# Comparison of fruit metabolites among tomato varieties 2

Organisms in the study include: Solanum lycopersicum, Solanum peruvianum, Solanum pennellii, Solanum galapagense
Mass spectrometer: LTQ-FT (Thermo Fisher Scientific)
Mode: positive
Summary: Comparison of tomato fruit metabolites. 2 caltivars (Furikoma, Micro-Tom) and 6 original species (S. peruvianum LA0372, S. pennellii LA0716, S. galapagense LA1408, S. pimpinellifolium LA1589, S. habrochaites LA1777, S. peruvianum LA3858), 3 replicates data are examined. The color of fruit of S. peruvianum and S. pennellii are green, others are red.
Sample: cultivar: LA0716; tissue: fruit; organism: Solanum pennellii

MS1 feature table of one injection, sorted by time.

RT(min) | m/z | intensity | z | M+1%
11.43 | 347.637 | 2.4e4 | - | -
11.46 | 310.212 | 1.6e5 | 1 | 17
11.49 | 364.065 | 3.9e4 | - | -
11.49 | 143.118 | 1.1e4 | - | -
11.54 | 380.033 | 7.9e4 | - | -
11.54 | 376.042 | 1.7e4 | 1 | 19
11.57 | 235.180 | 1.8e5 | 1 | 15
11.60 | 207.159 | 1.3e4 | - | -
11.66 | 176.055 | 2.5e4 | - | -
11.66 | 540.611 | 2.3e4 | - | -
11.66 | 198.185 | 1.3e4 | - | -
11.69 | 245.077 | 1.3e5 | 1 | 17
11.74 | 245.077 | 1.9e5 | 1 | 12
11.77 | 176.055 | 1.2e5 | - | -
11.77 | 236.184 | 2.7e4 | - | -
11.77 | 784.327 | 1.3e4 | - | -
11.80 | 897.937 | 1.6e4 | - | -
11.80 | 389.059 | 1.3e4 | - | -
11.83 | 173.128 | 7.5e4 | - | -
11.83 | 307.150 | 2.5e4 | - | -
11.86 | 142.097 | 1.1e4 | - | -
11.88 | 380.300 | 1.8e4 | - | -
11.91 | 173.128 | 6.9e4 | - | -
11.94 | 235.181 | 1.6e5 | - | -
11.94 | 284.099 | 1.6e5 | 1 | 9
11.94 | 469.353 | 1.8e4 | - | -
12.02 | 376.041 | 1.7e4 | - | -
12.05 | 235.180 | 1.9e5 | - | -
12.05 | 284.099 | 1.2e5 | 1 | 12
12.05 | 182.081 | 3.7e4 | - | -
12.05 | 223.108 | 3.0e4 | - | -
12.05 | 540.945 | 2.3e4 | - | -
12.05 | 266.232 | 1.8e4 | - | -
12.05 | 185.165 | 1.6e4 | - | -
12.10 | 142.097 | 1.2e4 | - | -
12.13 | 609.257 | 2.0e4 | - | -
12.15 | 263.149 | 4.4e4 | - | -
12.15 | 810.873 | 1.3e4 | - | -
12.15 | 376.027 | 1.3e4 | - | -
12.17 | 173.128 | 7.2e4 | - | -
